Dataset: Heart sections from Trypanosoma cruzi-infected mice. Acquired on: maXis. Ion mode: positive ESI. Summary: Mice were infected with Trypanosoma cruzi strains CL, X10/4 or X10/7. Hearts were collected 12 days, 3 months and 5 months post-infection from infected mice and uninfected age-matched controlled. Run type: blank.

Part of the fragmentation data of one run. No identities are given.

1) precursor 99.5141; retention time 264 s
ABUNDANT [>40%]:
97.0108
LESS ABUNDANT [10-40%]:
89.0040, 92.9498, 98.0096
LOW ABUNDANCE [<10%]:
76.9342, 84.0021, 87.0075, 88.0060, 96.0108

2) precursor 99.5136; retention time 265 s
ABUNDANT [>40%]:
97.0119
LESS ABUNDANT [10-40%]:
74.9395, 87.0051, 88.0076, 92.9352, 92.9472, 95.0097, 96.0089, 98.0109

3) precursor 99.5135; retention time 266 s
ABUNDANT [>40%]:
97.0097, 98.0083
LESS ABUNDANT [10-40%]:
74.9385, 77.9993, 83.9973, 88.0023, 92.9492, 96.0106

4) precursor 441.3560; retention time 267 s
ABUNDANT [>40%]:
441.3560
LESS ABUNDANT [10-40%]:
79.0532, 91.0550
LOW ABUNDANCE [<10%]:
81.0713, 83.0898, 92.0598, 93.0714, 95.0852, 98.9869, 100.0413, 109.1037, 115.0532, 116.9912, 119.0868, 121.0665, 123.1207, 125.0584, 129.0711, 131.0006, 131.0862, 133.1026, 145.1034, 147.1170, 148.1098, 155.0073, 163.0099, 209.1211, 215.1244, 227.2033, 287.2321, 300.2631, 312.2764, 335.3012, 400.2304, 438.3235, 439.3426

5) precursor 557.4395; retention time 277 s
ABUNDANT [>40%]:
557.4402
LESS ABUNDANT [10-40%]:
225.0431
LOW ABUNDANCE [<10%]:
81.0385, 81.0690, 81.9324, 82.0762, 91.0570, 95.0879, 96.0714, 191.1564, 207.0326, 211.0282, 221.2004, 223.0594, 226.0488, 227.0183, 227.0400, 267.0035, 267.9996, 268.9790, 270.9769, 277.2664, 283.0278, 285.0105, 289.2750, 299.0639, 300.0603, 301.0591, 319.2785, 356.0725, 371.1055, 394.2694, 554.5204, 555.3852, 555.4343, 555.5304

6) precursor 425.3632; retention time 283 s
ABUNDANT [>40%]:
425.3594
LESS ABUNDANT [10-40%]:
79.0539, 81.0701, 95.0879, 123.1165, 135.1192, 380.3876
LOW ABUNDANCE [<10%]:
82.0737, 92.0599, 93.0686, 97.1053, 104.9657, 105.0457, 106.0665, 120.0980, 121.1035, 121.9659, 133.0806, 137.0023, 137.1069, 144.9807, 149.1054, 149.1347, 150.0654, 157.0480, 170.1567, 173.1325, 175.1193, 209.1390, 224.1427, 350.3785, 360.1841, 363.1770, 408.3095, 423.3350, 423.3740

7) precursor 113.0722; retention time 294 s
ABUNDANT [>40%]:
98.0105
LESS ABUNDANT [10-40%]:
83.0581, 86.0757, 89.0027, 99.0046, 107.0126, 108.0102, 108.9549

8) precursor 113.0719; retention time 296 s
ABUNDANT [>40%]:
83.0594, 89.0038, 98.0078, 99.0068, 107.0137, 108.0138
LESS ABUNDANT [10-40%]:
97.0664, 100.9932, 104.9536, 113.0692

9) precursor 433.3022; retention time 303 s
ABUNDANT [>40%]:
197.0134, 198.9920, 213.0076, 214.9874, 217.0019, 229.0025, 232.9972, 247.0126
LESS ABUNDANT [10-40%]:
149.0241, 164.9872, 169.0375, 179.0008, 180.9828, 182.9972, 194.9954, 196.0019, 196.9788, 198.0120, 199.9950, 210.9927, 214.0083, 215.9857, 230.0028, 231.0178, 233.9969, 248.0137, 249.0054, 267.0903, 433.2973
LOW ABUNDANCE [<10%]:
77.0425, 91.0567, 95.0866, 200.9952, 232.0157, 234.9979, 268.0936

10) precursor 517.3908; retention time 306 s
ABUNDANT [>40%]:
197.0127, 198.9918, 213.0067, 214.9872, 229.0023, 232.9978, 247.0134
LESS ABUNDANT [10-40%]:
179.0049, 180.9844, 182.9979, 194.9996, 196.9791, 198.0123, 200.9848, 210.9930, 214.0057, 215.0204, 217.0017, 230.0029, 231.0180, 248.0139, 249.0123, 295.1251, 309.1415, 517.3883
LOW ABUNDANCE [<10%]:
79.0541, 121.1052, 123.0813, 169.0356, 180.0068, 211.9938, 216.0280, 248.9913, 298.3480, 515.4089, 515.5213

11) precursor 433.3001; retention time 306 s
ABUNDANT [>40%]:
197.0126, 198.9928, 213.0076, 214.9870, 229.0030, 232.9974, 247.0135
LESS ABUNDANT [10-40%]:
179.0025, 180.9814, 182.9966, 194.9970, 196.9765, 198.0116, 210.9921, 214.0071, 217.0025, 230.0038, 231.0166, 233.9971, 248.0147
LOW ABUNDANCE [<10%]:
164.9863, 169.0359, 180.0044, 181.9820, 195.9960, 199.9919, 200.9916, 211.9916, 215.9876, 218.0032, 218.9996, 232.0182, 234.9958, 249.0064, 267.0904, 433.3019

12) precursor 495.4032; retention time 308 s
ABUNDANT [>40%]:
495.4050
LESS ABUNDANT [10-40%]:
81.0706, 492.4629
LOW ABUNDANCE [<10%]:
83.0858, 93.0596, 95.0874, 96.0523, 97.1011, 100.0501, 101.0556, 108.0822, 109.1010, 120.0823, 121.0889, 123.0461, 123.0816, 135.1186, 145.1041, 149.0501, 156.1445, 183.0647, 199.0002, 200.1756, 208.0465, 225.1737, 240.2341, 270.3162, 298.2531, 302.1870, 309.1425, 314.3002, 342.3110, 447.3584, 456.3448, 493.3304, 493.4009

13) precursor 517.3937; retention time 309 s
ABUNDANT [>40%]:
197.0124, 213.0083, 229.0019, 247.0140
LESS ABUNDANT [10-40%]:
179.0018, 180.9818, 182.9980, 194.9984, 196.9783, 198.0131, 198.9933, 199.9909, 200.9874, 214.0074, 214.9875, 217.0027, 230.0016, 231.0176, 232.9995, 248.0136, 514.5301, 515.5416, 517.3935
LOW ABUNDANCE [<10%]:
91.0562, 123.9629, 133.0914, 183.9598, 185.1562, 210.9898, 218.1895, 230.9863, 232.0215, 249.0031, 293.1097, 295.1217, 515.4395

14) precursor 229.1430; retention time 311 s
ABUNDANT [>40%]:
148.0887, 229.1434
LESS ABUNDANT [10-40%]:
85.0338, 100.0759, 107.0599, 124.0883, 124.9106, 125.0709, 131.0619, 144.0623, 148.9781, 149.0737, 157.1242, 162.8898, 187.0928, 188.9797, 190.9915, 210.9518, 211.1214
LOW ABUNDANCE [<10%]:
108.0609, 134.1027

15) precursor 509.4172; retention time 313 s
ABUNDANT [>40%]:
509.4174
LOW ABUNDANCE [<10%]:
81.0708, 83.0849, 84.0811, 88.0492, 93.0723, 95.0196, 95.0865, 101.1002, 107.0879, 109.0120, 109.1021, 111.0772, 121.0896, 123.0418, 123.1208, 148.9999, 151.0823, 160.1153, 169.0344, 169.1575, 186.1483, 197.1062, 226.2139, 240.2370, 249.2336, 268.2682, 270.0116, 270.3204, 283.2584, 289.2108, 352.3573, 506.4653, 506.7321, 507.4003, 507.4810

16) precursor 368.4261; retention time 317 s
ABUNDANT [>40%]:
368.4253
LOW ABUNDANCE [<10%]:
79.0548, 80.0572, 82.0646, 85.1038, 86.0605, 88.0751, 91.0544, 93.0699, 94.0643, 95.0514, 95.0887, 111.0433, 120.0801, 128.1442, 130.1194, 131.1616, 135.1191, 136.9934, 137.0956, 155.0111, 156.0944, 159.0786, 168.0732, 168.1785, 171.1017, 175.1445, 187.1325, 195.1389, 197.0230, 244.2108, 256.2700, 259.7974, 312.3273, 336.2047, 366.3753

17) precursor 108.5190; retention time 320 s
ABUNDANT [>40%]:
98.9505
LESS ABUNDANT [10-40%]:
80.0506, 80.9411, 87.0061, 96.0133, 97.0110

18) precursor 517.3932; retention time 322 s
ABUNDANT [>40%]:
197.0136, 198.9920, 213.0078, 214.9860, 229.0029, 232.9998, 247.0140, 514.5335
LESS ABUNDANT [10-40%]:
134.0990, 164.9837, 180.9819, 182.9988, 194.9988, 196.9753, 198.0154, 199.1710, 199.9893, 210.9932, 214.0071, 216.9985, 227.2017, 229.9997, 231.0182, 233.9996, 249.0051, 255.2345, 274.2502, 515.5380, 517.3948
LOW ABUNDANCE [<10%]:
169.0379, 179.0008, 200.9893, 241.2190, 295.1265, 309.1364, 515.4162

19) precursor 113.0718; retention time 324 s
ABUNDANT [>40%]:
98.0082
LESS ABUNDANT [10-40%]:
82.0670, 89.0045, 98.9521, 99.0069, 107.0120, 113.0721
LOW ABUNDANCE [<10%]:
75.9244, 83.0614, 95.0601, 96.0859, 100.9542, 108.0103

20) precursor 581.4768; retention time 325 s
ABUNDANT [>40%]:
581.4779
LOW ABUNDANCE [<10%]:
83.0855, 85.1018, 86.1053, 91.0539, 93.0725, 95.0344, 95.0858, 97.1027, 98.9854, 106.0651, 109.1016, 111.1185, 112.0857, 130.1606, 135.1182, 227.2014, 239.1283, 251.2024, 255.2383, 269.2510, 282.2788, 283.2641, 297.1901, 298.3511, 310.3100, 330.2732, 331.2846, 358.3403, 359.1974, 372.3686, 415.3220, 578.5565, 578.6551, 579.4565, 579.5616

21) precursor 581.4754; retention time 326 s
ABUNDANT [>40%]:
581.4768
LOW ABUNDANCE [<10%]:
79.0571, 81.0707, 82.0658, 85.1045, 87.0472, 89.0585, 93.0721, 95.0868, 97.0999, 105.0719, 119.0602, 121.1036, 135.1156, 147.1171, 159.1197, 184.1243, 199.1549, 228.2040, 253.2177, 255.2296, 281.2506, 282.2723, 283.2686, 315.2989, 327.2397, 336.6965, 365.1621, 379.2245, 415.2138, 509.6794, 578.5638, 578.6664, 579.4656, 579.4952, 579.6602

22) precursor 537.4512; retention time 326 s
ABUNDANT [>40%]:
282.2800, 537.4493
LESS ABUNDANT [10-40%]:
283.2827
LOW ABUNDANCE [<10%]:
79.0566, 91.0558, 95.0852, 121.0635, 133.1051, 251.0449, 254.2506, 264.2711, 299.3025, 300.3106

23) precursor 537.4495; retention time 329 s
ABUNDANT [>40%]:
282.2802, 537.4500
LESS ABUNDANT [10-40%]:
283.2848
LOW ABUNDANCE [<10%]:
81.0694, 83.0855, 85.1041, 95.0882, 97.0675, 105.0724, 109.1032, 118.9601, 119.0888, 123.1178, 172.1241, 229.0017, 249.0109, 251.2870, 254.2482, 254.2890, 264.2721, 265.2727, 268.3320, 281.2965, 282.1237, 284.2909, 285.0070, 296.2978, 299.2715, 299.3075, 326.1555, 400.3903, 417.1686, 440.3501, 466.4116, 534.4886, 535.4430

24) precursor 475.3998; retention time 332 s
ABUNDANT [>40%]:
171.0151
LESS ABUNDANT [10-40%]:
137.0102, 153.0045, 155.0196, 157.0009, 172.0148
LOW ABUNDANCE [<10%]:
121.0134, 138.0107, 138.9863, 139.0265, 156.0211, 165.0920, 172.9967, 173.0149

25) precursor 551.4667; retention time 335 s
ABUNDANT [>40%]:
551.4641
LESS ABUNDANT [10-40%]:
298.3470
LOW ABUNDANCE [<10%]:
81.0703, 83.0589, 83.0878, 85.1018, 86.1009, 89.0593, 93.0722, 95.0854, 97.1019, 107.0863, 121.1035, 135.1174, 137.0990, 153.1431, 157.1072, 165.0255, 193.0150, 194.0159, 211.0239, 249.0655, 268.2993, 282.2829, 296.3331, 297.3381, 299.3504, 310.3098, 311.2918, 381.4113, 410.3806, 443.2658, 475.4139, 548.6096, 549.4534, 549.5215

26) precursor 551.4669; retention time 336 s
ABUNDANT [>40%]:
551.4656
LESS ABUNDANT [10-40%]:
298.3487, 299.3510
LOW ABUNDANCE [<10%]:
78.0388, 81.0698, 83.0874, 85.1026, 86.0615, 89.0620, 91.0575, 96.0839, 97.0657, 109.1061, 133.0861, 165.0241, 193.0130, 194.0201, 195.1235, 255.2319, 268.2665, 296.3319, 305.1389, 549.4533, 549.5236

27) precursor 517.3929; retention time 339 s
ABUNDANT [>40%]:
197.0122, 198.9919, 213.0080, 214.9883, 217.0030, 229.0024, 231.0176, 232.9992, 247.0135
LESS ABUNDANT [10-40%]:
179.0048, 182.9964, 194.9953, 195.9964, 196.9779, 198.0147, 199.9919, 214.0101, 218.0038, 218.9993, 230.0023, 233.9945, 248.0144, 249.0003, 295.1232, 309.1388, 514.5366, 515.5361, 517.3922
LOW ABUNDANCE [<10%]:
121.0860, 171.0140, 180.9832, 183.9918, 210.9941, 211.9960, 311.1141, 515.4420

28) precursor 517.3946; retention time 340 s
ABUNDANT [>40%]:
197.0132, 198.9933, 213.0078, 214.9887, 229.0030, 247.0131, 517.3945
LESS ABUNDANT [10-40%]:
180.9801, 182.9970, 194.9971, 196.9741, 198.0129, 199.9928, 210.9918, 214.0081, 215.9882, 217.0022, 231.0185, 232.9975, 248.0143, 248.9928, 295.1177, 514.5338, 515.5392
LOW ABUNDANCE [<10%]:
93.0716, 121.0987, 123.1193, 151.0255, 164.9843, 171.0153, 179.0019, 195.9997, 218.9771, 229.9996, 309.1389, 311.1155

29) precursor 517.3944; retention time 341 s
ABUNDANT [>40%]:
197.0123, 198.9926, 213.0083, 214.9878, 217.0019, 229.0028, 232.9987, 247.0143
LESS ABUNDANT [10-40%]:
164.9865, 179.0020, 182.9986, 195.0004, 196.9768, 198.0127, 210.9910, 214.0074, 229.9984, 231.0094, 248.0132, 248.9939, 309.1366, 514.5339, 515.4455, 515.5408, 517.3933
LOW ABUNDANCE [<10%]:
180.9801, 199.9896, 211.9877, 215.9919, 218.0009, 232.0102, 233.9963, 240.2361, 282.2272, 295.1234, 325.1344

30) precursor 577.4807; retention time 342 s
ABUNDANT [>40%]:
577.4826
LOW ABUNDANCE [<10%]:
81.0692, 82.0690, 85.0668, 85.1012, 89.0585, 95.0873, 96.0936, 97.0642, 109.1050, 125.0441, 135.0502, 140.8467, 145.1012, 191.1100, 199.1740, 227.2054, 242.1139, 255.2382, 269.2458, 281.2586, 283.2642, 284.2632, 298.3427, 302.2859, 316.3014, 327.3836, 331.1019, 363.2890, 375.1823, 378.2296, 426.4506, 574.5325, 574.5817, 575.3984, 575.4736

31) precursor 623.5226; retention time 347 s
ABUNDANT [>40%]:
623.5227
LESS ABUNDANT [10-40%]:
621.5024
LOW ABUNDANCE [<10%]:
89.0615, 95.0877, 99.9976, 105.0334, 125.9928, 182.9714, 204.9747, 212.9162, 243.9433, 245.9383, 247.9315, 248.9194, 263.9532, 265.9487, 267.9414, 269.9375, 271.2578, 274.9362, 284.2652, 285.9532, 287.9489, 289.9449, 331.9543, 351.9623, 373.9702, 393.9712, 413.9830, 415.9731, 455.9846, 475.9994, 477.9868, 540.0043, 558.0114, 620.6141

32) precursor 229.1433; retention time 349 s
ABUNDANT [>40%]:
229.1438
LESS ABUNDANT [10-40%]:
80.0490, 85.0267, 87.0419, 97.0644, 100.0243, 102.0883, 105.0396, 114.0357, 119.0843, 119.9756, 148.0868, 148.9782, 160.9921, 169.0682, 171.0682, 172.0920, 174.0572
LOW ABUNDANCE [<10%]:
105.0861, 144.0659, 212.2358, 215.0996

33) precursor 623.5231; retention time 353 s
ABUNDANT [>40%]:
623.5233
LESS ABUNDANT [10-40%]:
621.5047
LOW ABUNDANCE [<10%]:
81.0733, 89.0612, 125.9901, 133.0861, 185.9493, 204.9782, 239.1542, 241.9484, 243.9430, 244.9223, 245.9384, 246.9226, 247.9293, 254.9242, 255.2319, 256.2377, 274.9364, 283.2635, 284.2703, 287.9467, 288.9360, 289.9429, 290.9311, 331.9544, 351.9618, 393.9700, 413.9766, 415.9779, 455.9940, 475.9842, 477.9879, 539.9993, 558.0175, 621.5823

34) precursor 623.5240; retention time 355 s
ABUNDANT [>40%]:
623.5228
LESS ABUNDANT [10-40%]:
245.9385
LOW ABUNDANCE [<10%]:
125.9926, 133.0867, 203.9639, 212.9187, 225.0440, 232.9214, 243.9413, 244.9261, 246.9238, 247.9338, 265.9466, 267.9416, 269.9417, 270.2503, 272.9382, 274.9317, 283.2651, 284.2694, 285.9520, 287.9469, 289.9430, 290.9300, 291.9380, 309.2801, 309.9519, 329.9601, 331.9568, 351.9638, 373.9641, 393.9766, 413.9801, 455.9966, 540.0058, 621.5054

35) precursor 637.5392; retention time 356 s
ABUNDANT [>40%]:
637.5376
LESS ABUNDANT [10-40%]:
283.2673, 311.2971, 635.5219
LOW ABUNDANCE [<10%]:
81.0719, 83.0561, 84.0826, 86.0979, 86.1112, 88.0759, 95.0879, 100.0742, 109.1061, 110.0382, 111.1176, 112.0519, 113.8633, 127.1462, 135.1192, 218.7859, 250.2548, 251.2607, 255.2362, 284.2678, 285.0910, 285.2723, 310.3085, 312.2967, 464.5244, 634.5283, 634.6362, 635.3649, 635.4579, 635.6265

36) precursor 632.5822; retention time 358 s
ABUNDANT [>40%]:
283.2642
LESS ABUNDANT [10-40%]:
284.2673
LOW ABUNDANCE [<10%]:
81.0710, 83.0853, 85.1009, 97.1032, 225.0463, 269.2506, 281.2480, 297.2805, 309.2779, 311.2957, 630.5831, 632.5892

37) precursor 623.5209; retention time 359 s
ABUNDANT [>40%]:
623.5216
LESS ABUNDANT [10-40%]:
245.9380, 540.0087, 621.5042
LOW ABUNDANCE [<10%]:
125.9907, 182.9720, 183.9574, 212.9238, 228.9745, 243.9383, 247.9321, 263.9608, 265.9465, 267.9439, 269.9406, 274.9220, 283.2668, 284.2685, 285.9554, 287.9512, 289.9434, 290.9279, 309.9588, 311.2960, 329.9678, 331.9542, 340.3496, 351.9591, 393.9727, 413.9738, 415.9770, 455.9877, 475.9907, 477.9893, 558.0114, 620.6156

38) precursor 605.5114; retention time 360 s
ABUNDANT [>40%]:
605.5117
LESS ABUNDANT [10-40%]:
255.2317
LOW ABUNDANCE [<10%]:
81.0721, 85.0988, 95.0841, 109.1020, 129.0950, 163.0759, 169.0360, 174.0864, 174.1320, 201.9755, 222.0728, 256.2379, 282.2794, 283.2663, 284.2670, 287.1895, 287.2717, 302.2771, 309.2401, 309.2822, 322.3113, 333.2041, 418.4495, 438.4548, 475.3275, 493.2845, 530.3216, 542.5417, 555.5182, 565.4468, 602.4857, 602.5862, 603.4781, 603.5282

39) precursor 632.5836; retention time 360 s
ABUNDANT [>40%]:
283.2649
LESS ABUNDANT [10-40%]:
269.2490, 284.2672
LOW ABUNDANCE [<10%]:
83.0859, 89.0616, 95.0855, 109.1025, 281.2488, 285.2739, 297.2833, 311.2981, 629.4706, 632.5867

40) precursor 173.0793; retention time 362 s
ABUNDANT [>40%]:
148.9776
LESS ABUNDANT [10-40%]:
87.0453, 150.9764
LOW ABUNDANCE [<10%]:
81.0474, 121.9652, 162.9962
